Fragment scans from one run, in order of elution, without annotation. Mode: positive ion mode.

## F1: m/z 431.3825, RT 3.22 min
119.0884 (4), 129.0135 (8), 161.0359 (33), 161.1306 (9), 179.0549 (5), 198.1855 (7), 209.1795 (5), 215.1474 (10), 227.1643 (14), 228.1954 (35), 244.1952 (8), 431.3800 (100)

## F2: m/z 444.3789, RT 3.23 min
59.0642 (28), 323.2249 (5), 324.2312 (26), 444.3775 (100)

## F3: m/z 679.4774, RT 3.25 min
557.1805 (100), 679.4725 (44)

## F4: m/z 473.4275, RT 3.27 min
59.0619 (7), 112.9933 (5), 279.1973 (6), 353.2354 (36), 355.2593 (8), 411.1956 (17), 413.2623 (100), 414.2648 (9), 456.3276 (7)

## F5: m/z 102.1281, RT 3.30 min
58.0687 (7), 60.0484 (73), 60.0852 (14), 74.0987 (6), 102.1295 (100)

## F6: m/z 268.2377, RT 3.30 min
59.0514 (6), 84.0792 (10), 108.0916 (7), 125.1044 (16), 126.0907 (8), 143.1532 (100), 152.1054 (27), 167.1460 (6), 167.1579 (9), 175.1282 (9), 185.1683 (12), 209.1618 (26), 238.1439 (10), 251.1888 (28), 268.2414 (34)

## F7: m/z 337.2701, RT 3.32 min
59.0675 (29), 161.0577 (5), 216.9529 (19), 274.9832 (7), 279.0855 (21), 279.1043 (21), 337.2731 (100)

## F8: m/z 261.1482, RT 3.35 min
59.0632 (8), 98.9767 (100), 99.9825 (26), 140.0010 (24), 141.0081 (24), 160.0347 (36)

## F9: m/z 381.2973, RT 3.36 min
172.9452 (28), 214.9908 (4), 258.9668 (15), 260.9602 (5), 381.2979 (100)

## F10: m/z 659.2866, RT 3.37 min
478.0470 (4), 659.2905 (100)

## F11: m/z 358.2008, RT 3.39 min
167.0770 (5), 229.0470 (7), 256.9575 (11), 256.9695 (11), 341.0935 (100), 358.2012 (8)

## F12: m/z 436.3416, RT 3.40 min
71.0878 (3), 149.0256 (68), 167.0382 (9), 279.1571 (8), 391.2798 (75), 436.3475 (100)

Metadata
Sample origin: Homo sapiens
Material: white adipose tissue
Method: positive ion mode
Treatment: vehicle control (untreated)
Study: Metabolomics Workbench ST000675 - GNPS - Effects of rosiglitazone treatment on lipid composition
